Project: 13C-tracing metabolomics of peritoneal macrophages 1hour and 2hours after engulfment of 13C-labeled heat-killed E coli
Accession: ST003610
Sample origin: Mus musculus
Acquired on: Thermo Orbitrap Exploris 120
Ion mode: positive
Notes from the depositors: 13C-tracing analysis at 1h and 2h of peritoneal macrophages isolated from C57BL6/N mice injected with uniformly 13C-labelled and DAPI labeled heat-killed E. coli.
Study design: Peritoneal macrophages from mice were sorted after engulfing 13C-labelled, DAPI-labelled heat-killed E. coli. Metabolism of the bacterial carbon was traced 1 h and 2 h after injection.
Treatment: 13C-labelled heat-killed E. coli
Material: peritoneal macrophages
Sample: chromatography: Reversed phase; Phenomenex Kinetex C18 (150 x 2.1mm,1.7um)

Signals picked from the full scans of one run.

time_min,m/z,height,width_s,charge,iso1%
3.38,144.113,4.9e4,7,-,-
3.38,147.067,4.8e4,6,-,-
3.38,130.098,4.6e4,12,-,-
3.38,541.121,2.5e5,5,1,36
3.38,519.139,9.6e4,5,1,55
3.38,164.118,6.6e4,3,-,-
3.38,634.650,6.4e4,7,-,-
3.38,182.140,4.7e4,12,-,-
3.38,876.550,4.5e4,8,-,-
3.38,114.092,4.4e4,92,-,-
3.39,202.078,9.2e5,3,-,-
3.39,110.522,5.5e4,6,-,-
3.39,111.020,1.0e6,3,-,-
3.39,614.179,8.9e4,8,-,-
3.40,127.087,6.2e4,8,-,-
3.40,90.977,9.4e5,2,-,-
3.41,216.923,7.7e5,7,-,-
3.41,67.799,1.1e5,9,-,-
3.42,70.048,4.7e4,11,-,-
3.44,111.020,1.0e6,11,-,-
3.44,507.366,6.7e4,4,-,-
3.44,524.371,5.7e4,13,-,-
3.45,221.151,6.8e4,3,-,-
3.45,129.102,5.0e4,5,-,-
3.45,566.889,5.8e4,21,-,-
3.46,90.977,8.8e5,4,-,-
3.46,222.171,7.0e4,5,-,-
3.47,781.188,7.1e4,4,1,80
3.47,776.233,3.0e5,3,1,74
3.47,112.520,4.9e4,5,-,-
3.48,498.901,1.2e5,22,-,-
3.50,381.352,5.0e4,5,-,-
3.51,549.416,4.7e4,3,-,-
3.52,698.500,5.2e4,4,-,-
3.52,110.522,5.1e4,4,-,-
3.54,153.114,6.0e5,11,-,-
3.54,163.098,5.0e5,8,-,-
3.54,165.113,3.8e5,8,1,10
3.54,179.129,2.0e5,8,-,-
3.54,169.145,2.0e5,4,-,-
